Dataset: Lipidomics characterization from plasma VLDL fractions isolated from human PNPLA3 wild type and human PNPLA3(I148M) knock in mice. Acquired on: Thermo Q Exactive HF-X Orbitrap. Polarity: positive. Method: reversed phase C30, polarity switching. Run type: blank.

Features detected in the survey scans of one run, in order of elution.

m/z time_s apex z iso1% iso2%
225.2074 1130 1.0e5 - - -
517.5097 1131 9.3e4 - - -
281.1597 1133 1.3e5 - - -
294.2279 1133 1.2e5 - - -
277.0693 1134 1.5e5 - - -
215.1391 1134 9.4e4 - - -
293.2087 1135 1.4e5 - - -
218.1080 1135 1.1e5 - - -
477.4782 1135 1.6e5 - - -
291.2538 1135 1.4e5 - - -
212.1758 1135 1.3e5 - - -
229.1047 1135 1.2e5 - - -
240.1081 1135 1.2e5 - - -
337.1605 1135 1.2e5 - - -
251.2230 1135 1.2e5 - - -
667.6634 1135 9.3e4 - - -
302.2336 1136 1.2e5 - - -
254.1610 1137 1.7e5 - - -
513.4199 1137 1.3e5 - - -
381.3405 1137 1.3e5 - - -
265.0035 1137 1.3e5 - - -
301.1261 1137 1.2e5 - - -
217.1199 1137 1.2e5 - - -
204.1241 1137 1.2e5 - - -
296.2072 1137 1.0e5 - - -
286.2377 1137 9.6e4 - - -
209.1649 1138 1.3e5 - - -
270.1559 1138 1.3e5 - - -
270.1424 1138 1.3e5 - - -
1055.9442 1138 1.2e5 - - -
261.1962 1139 1.2e5 - - -
357.1516 1139 9.4e4 - - -
351.2138 1139 8.1e4 - - -
430.3643 1140 1.5e5 - - -
323.2189 1140 1.5e5 - - -
392.2879 1140 1.2e5 - - -
279.1441 1140 1.0e5 - - -
210.1795 1141 1.9e5 - - -
210.0851 1141 1.5e5 - - -
215.1754 1141 1.1e5 - - -
230.1752 1141 1.1e5 - - -
368.3160 1142 1.0e5 - - -
239.0801 1142 1.5e5 - - -
267.1929 1142 1.2e5 - - -
333.2397 1143 1.3e5 - - -
497.4245 1143 1.2e5 - - -
349.2344 1143 8.9e4 - - -
378.3212 1144 1.5e5 - - -
293.1970 1144 1.2e5 - - -
592.5675 1145 1.2e5 - - -
373.1835 1145 1.2e5 - - -
499.4038 1145 1.1e5 - - -
297.1670 1146 1.6e5 - - -
207.1493 1146 1.5e5 - - -
606.6022 1146 1.4e5 - - -
321.2036 1146 1.3e5 - - -
251.1253 1146 1.2e5 - - -
659.5139 1146 1.2e5 - - -
261.1963 1146 1.2e5 - - -
274.2015 1146 9.8e4 - - -
210.0985 1147 1.1e5 - - -
668.6176 1147 1.1e5 - - -
301.1262 1148 1.4e5 - - -
343.1538 1148 1.2e5 - - -
279.1575 1149 1.4e5 - - -
212.1758 1149 1.1e5 - - -
419.3150 1149 1.1e5 - - -
440.3143 1149 1.1e5 - - -
311.2077 1149 1.0e5 - - -
732.6177 1149 1.3e5 - - -
211.1440 1149 1.2e5 - - -
305.1572 1149 1.0e5 - - -
240.1530 1150 1.5e5 - - -
229.1047 1150 1.2e5 - - -
349.2347 1150 1.0e5 - - -
273.1559 1150 9.2e4 - - -
240.1452 1151 1.9e5 - - -
329.1569 1151 1.5e5 - - -
267.1436 1151 1.2e5 - - -
562.5754 1151 1.2e5 - - -
273.1312 1151 1.1e5 - - -
364.3052 1152 1.4e5 - - -
669.6290 1152 1.4e5 - - -
637.6247 1152 1.3e5 - - -
766.7173 1152 1.1e5 - - -
219.1240 1152 1.1e5 - - -
295.0901 1152 1.1e5 - - -
667.6630 1152 1.0e5 - - -
248.1120 1152 1.0e5 - - -
432.2383 1153 1.2e5 - - -
368.3159 1153 9.5e4 - - -
510.4037 1154 1.3e5 - - -
791.6897 1154 1.1e5 - - -
240.1899 1155 1.3e5 - - -
283.0702 1155 1.1e5 - - -
245.1361 1155 9.6e4 - - -
215.1756 1156 1.3e5 - - -
277.0692 1156 1.2e5 - - -
311.1826 1156 2.0e5 - - -
281.2335 1156 1.2e5 - - -
661.6617 1157 1.6e5 - - -
723.5225 1157 9.5e4 - - -
592.5678 1158 1.4e5 - - -
496.3850 1158 1.3e5 - - -
230.2480 1158 1.3e5 - - -
353.2298 1158 1.0e5 - - -
381.3404 1159 1.4e5 - - -
373.1831 1160 1.4e5 - - -
477.4784 1160 1.2e5 - - -
304.1211 1162 1.2e5 - - -
224.1587 1163 1.1e5 - - -
341.1117 1164 1.4e5 - - -
513.4196 1164 1.3e5 - - -
270.1424 1164 1.3e5 - - -
409.3717 1164 1.1e5 - - -
272.1855 1164 1.4e5 - - -
240.1899 1164 1.3e5 - - -
286.2376 1164 1.3e5 - - -
204.1241 1164 1.2e5 - - -
325.1983 1165 1.9e5 - - -
265.0035 1165 1.5e5 - - -
228.1456 1165 1.4e5 - - -
499.4040 1165 1.2e5 - - -
360.3237 1166 1.7e5 - - -
365.1923 1166 1.6e5 - - -
647.6282 1166 1.5e5 - - -
210.0985 1166 1.4e5 - - -
301.1262 1166 1.3e5 - - -
337.1603 1166 1.3e5 - - -
211.1441 1166 1.2e5 - - -
295.1512 1166 1.1e5 - - -
247.1550 1166 1.0e5 - - -
270.1558 1166 9.6e4 - - -
343.2347 1166 8.7e4 - - -
224.8690 1167 1.4e5 - - -
392.2879 1167 1.2e5 - - -
264.1811 1167 1.2e5 - - -
249.1461 1167 1.2e5 - - -
309.1672 1167 1.1e5 - - -
273.1560 1167 1.1e5 - - -
231.1201 1168 1.8e5 - - -
407.3349 1168 1.5e5 - - -
295.2241 1168 1.5e5 - - -
243.1815 1168 1.4e5 - - -
262.1131 1168 1.2e5 - - -
248.1120 1168 1.1e5 - - -
201.1234 1168 1.0e5 - - -
302.2336 1168 1.0e5 - - -
725.6884 1168 1.0e5 - - -
205.0748 1169 2.1e5 - - -
562.5756 1169 1.6e5 - - -
706.5944 1169 1.3e5 - - -
245.1608 1169 1.3e5 - - -
440.3851 1169 1.1e5 - - -
311.2078 1170 1.3e5 - - -
265.1327 1170 1.3e5 - - -
617.6351 1170 1.2e5 - - -
327.1776 1171 2.0e5 - - -
452.3582 1171 1.9e5 - - -
744.6739 1171 1.7e5 - - -
366.1393 1171 1.0e5 - - -
209.1649 1172 1.9e5 - - -
258.1561 1172 1.4e5 - - -
364.3057 1172 1.3e5 - - -
277.0694 1172 1.1e5 - - -
293.1969 1172 1.1e5 - - -
267.1568 1173 1.7e5 - - -
267.1436 1173 1.3e5 - - -
248.1121 1173 1.2e5 - - -
432.2806 1174 1.7e5 - - -
215.1755 1174 1.7e5 - - -
266.1476 1174 1.7e5 - - -
497.4248 1174 1.3e5 - - -
229.1912 1174 1.3e5 - - -
557.4459 1174 1.0e5 - - -
444.1867 1174 9.3e4 - - -
408.3322 1175 1.6e5 - - -
293.1721 1175 1.5e5 - - -
483.2722 1175 1.5e5 - - -
212.1758 1175 1.4e5 - - -
341.2298 1175 1.4e5 - - -
458.3394 1175 1.3e5 - - -
294.2278 1175 1.3e5 - - -
430.3643 1175 1.3e5 - - -
230.2479 1175 1.3e5 - - -
531.5254 1175 1.2e5 - - -
337.1981 1175 1.1e5 - - -
210.0986 1176 1.5e5 - - -
279.1575 1177 1.3e5 - - -
265.1268 1178 1.5e5 - - -
477.4783 1178 1.4e5 - - -
243.1816 1178 1.3e5 - - -
419.3149 1178 1.3e5 - - -
661.6614 1179 1.4e5 - - -
279.1439 1179 1.3e5 - - -
343.1538 1179 1.3e5 - - -
353.2298 1180 1.2e5 - - -
321.2643 1180 1.6e5 - - -
265.1328 1180 1.5e5 - - -
338.1080 1180 1.0e5 - - -
444.3236 1181 1.4e5 - - -
373.1832 1182 1.9e5 - - -
365.1923 1182 1.5e5 - - -
212.1395 1182 1.2e5 - - -
522.5078 1182 8.9e4 - - -
216.1457 1183 1.6e5 - - -
637.6250 1183 1.6e5 - - -
240.1081 1183 1.5e5 - - -
801.4952 1183 1.5e5 - - -
213.1710 1184 2.0e5 - - -
313.9962 1184 1.9e5 - - -
333.2397 1184 1.5e5 - - -
341.1570 1184 1.5e5 - - -
217.1198 1184 1.4e5 - - -
224.8697 1184 1.4e5 - - -
335.2190 1184 1.4e5 - - -
267.1929 1184 1.1e5 - - -
307.1880 1184 1.1e5 - - -
297.2034 1185 1.2e5 - - -
208.1444 1185 9.1e4 - - -
271.1764 1186 1.5e5 - - -
429.3189 1186 1.4e5 - - -
230.2479 1186 1.3e5 - - -
440.3142 1186 1.2e5 - - -
349.2344 1186 1.2e5 - - -
315.1224 1186 1.1e5 - - -
475.3936 1186 9.8e4 - - -
281.1596 1187 1.4e5 - - -
392.2880 1187 1.3e5 - - -
367.1710 1187 1.1e5 - - -
301.1262 1187 1.3e5 - - -
647.6275 1188 1.5e5 - - -
293.1970 1188 1.1e5 - - -
309.2034 1189 2.0e5 - - -
270.1425 1189 1.5e5 - - -
235.1177 1189 1.3e5 - - -
706.5944 1189 1.2e5 - - -
476.3068 1189 1.1e5 - - -
263.1114 1189 1.0e5 - - -
1071.9398 1189 9.9e4 - - -
277.2021 1190 1.5e5 - - -
311.2188 1190 9.7e4 - - -
740.7013 1191 1.4e5 - - -
341.1117 1191 1.2e5 - - -
327.3006 1191 1.1e5 - - -
235.1917 1191 1.0e5 - - -
740.5787 1192 1.8e5 - - -
331.2092 1192 1.7e5 - - -
381.3406 1192 1.3e5 - - -
207.1493 1192 1.3e5 - - -
309.1674 1192 1.3e5 - - -
266.2227 1192 1.2e5 - - -
660.6096 1192 1.1e5 - - -
279.1439 1193 1.6e5 - - -
210.0850 1193 1.5e5 - - -
251.2230 1193 1.3e5 - - -
265.1324 1193 1.3e5 - - -
323.2189 1194 1.3e5 - - -
518.2603 1194 1.2e5 - - -
245.1608 1194 1.2e5 - - -
258.1561 1194 1.4e5 - - -
746.6606 1194 1.1e5 - - -
320.2559 1195 1.6e5 - - -
321.2037 1195 1.3e5 - - -
513.4198 1195 1.2e5 - - -
224.1501 1196 1.6e5 - - -
262.1130 1196 1.2e5 - - -
349.2344 1196 1.2e5 - - -
243.0194 1196 1.0e5 - - -
366.1396 1196 9.5e4 - - -
633.6302 1197 1.9e5 - - -
283.0701 1197 1.1e5 - - -
270.1560 1197 1.0e5 - - -
297.2034 1198 1.4e5 - - -
265.1269 1198 1.4e5 - - -
249.1333 1198 1.2e5 - - -
312.2025 1198 1.2e5 - - -
299.2194 1198 1.2e5 - - -
226.1551 1198 1.2e5 - - -
337.1982 1198 1.0e5 - - -
201.1234 1199 1.2e5 - - -
277.0692 1199 1.2e5 - - -
204.1343 1199 1.2e5 - - -
343.1538 1199 1.2e5 - - -
282.1920 1199 1.1e5 - - -
294.1550 1200 1.9e5 - - -
945.8367 1200 1.8e5 - - -
214.1801 1200 1.7e5 - - -
281.1722 1200 1.6e5 - - -
212.1758 1200 1.4e5 - - -
230.1752 1200 1.0e5 - - -
497.4247 1201 1.4e5 - - -
466.3758 1201 1.3e5 - - -
288.9220 1201 1.2e5 - - -
262.0504 1201 1.0e5 - - -
341.2298 1202 1.5e5 - - -
264.1811 1202 1.3e5 - - -
281.2335 1202 1.3e5 - - -
225.1604 1202 1.2e5 - - -
689.6925 1202 1.1e5 - - -
369.3489 1202 9.7e4 - - -
761.6722 1202 1.6e5 - - -
224.8684 1202 1.5e5 - - -
240.1900 1202 1.0e5 - - -
413.3238 1203 1.8e5 - - -
211.1441 1203 1.3e5 - - -
230.2479 1203 1.3e5 - - -
210.0985 1203 1.2e5 - - -
286.2376 1204 1.9e5 - - -
252.1811 1204 1.6e5 - - -
271.1764 1204 1.5e5 - - -
276.1569 1204 1.4e5 - - -
510.4032 1204 1.1e5 - - -
267.1439 1204 1.1e5 - - -
281.1596 1205 1.4e5 - - -
278.2689 1205 1.4e5 - - -
746.6611 1205 1.4e5 - - -
335.2191 1205 1.2e5 - - -
333.2397 1205 1.2e5 - - -
241.1546 1205 1.2e5 - - -
373.1832 1206 1.4e5 - - -
240.1530 1206 1.3e5 - - -
297.2035 1206 1.2e5 - - -
215.1390 1206 1.0e5 - - -
354.2852 1207 1.4e5 - - -
305.1574 1207 1.3e5 - - -
235.1915 1207 1.1e5 - - -
337.1982 1207 1.1e5 - - -
392.2879 1208 1.4e5 - - -
430.3642 1208 1.1e5 - - -
228.1456 1209 1.4e5 - - -
232.1654 1209 1.4e5 - - -
329.1571 1209 1.3e5 - - -
257.1143 1209 1.2e5 - - -
368.3158 1209 1.2e5 - - -
212.1952 1209 1.0e5 - - -
706.5944 1210 1.2e5 - - -
245.1360 1210 1.0e5 - - -
241.0696 1211 1.7e5 - - -
744.6743 1212 1.6e5 - - -
419.3151 1212 1.5e5 - - -
339.2140 1212 1.3e5 - - -
686.6559 1212 1.1e5 - - -
270.1558 1212 1.1e5 - - -
257.1359 1213 1.7e5 - - -
378.3211 1213 1.6e5 - - -
407.3347 1213 1.5e5 - - -
659.5142 1213 1.4e5 - - -
279.1572 1213 1.1e5 - - -
282.1920 1213 1.0e5 - - -
212.1395 1214 1.6e5 - - -
267.1436 1214 1.4e5 - - -
262.0503 1215 1.2e5 - - -
230.1751 1215 1.1e5 - - -
295.1514 1216 1.1e5 - - -
249.1464 1216 1.0e5 - - -
207.1492 1216 1.6e5 - - -
787.6879 1216 1.5e5 - - -
248.1121 1216 1.3e5 - - -
325.2598 1217 1.6e5 - - -
765.7197 1217 1.5e5 - - -
265.1326 1217 1.4e5 - - -
645.6665 1217 1.4e5 - - -
672.5260 1217 1.3e5 - - -
265.1267 1218 1.7e5 - - -
323.2188 1218 1.2e5 - - -
239.0802 1219 1.8e5 - - -
209.1649 1219 1.5e5 - - -
281.2335 1219 1.3e5 - - -
349.2345 1219 1.2e5 - - -
357.1518 1219 1.1e5 - - -
880.7184 1220 1.8e5 - - -
212.1758 1220 1.6e5 - - -
229.1048 1220 1.5e5 - - -
277.0693 1220 1.4e5 - - -
214.0499 1220 1.3e5 - - -
243.1703 1220 1.1e5 - - -
337.1602 1221 1.6e5 - - -
235.1178 1221 1.3e5 - - -
549.5367 1221 1.1e5 - - -
383.2037 1221 1.1e5 - - -
669.6281 1221 1.0e5 - - -
688.5213 1222 1.2e5 - - -
430.3641 1222 1.1e5 - - -
343.1538 1222 1.1e5 - - -
201.1234 1223 1.3e5 - - -
329.1568 1223 1.2e5 - - -
444.1866 1223 1.1e5 - - -
321.2037 1223 1.1e5 - - -
801.4948 1224 1.5e5 - - -
830.7100 1224 1.4e5 - - -
295.2241 1224 1.2e5 - - -
338.1079 1224 1.2e5 - - -
245.1361 1224 1.1e5 - - -
263.1866 1225 1.5e5 - - -
203.1503 1225 1.2e5 - - -
723.5209 1225 1.1e5 - - -
475.3936 1225 1.1e5 - - -
240.1531 1226 1.3e5 - - -
270.1558 1226 1.2e5 - - -
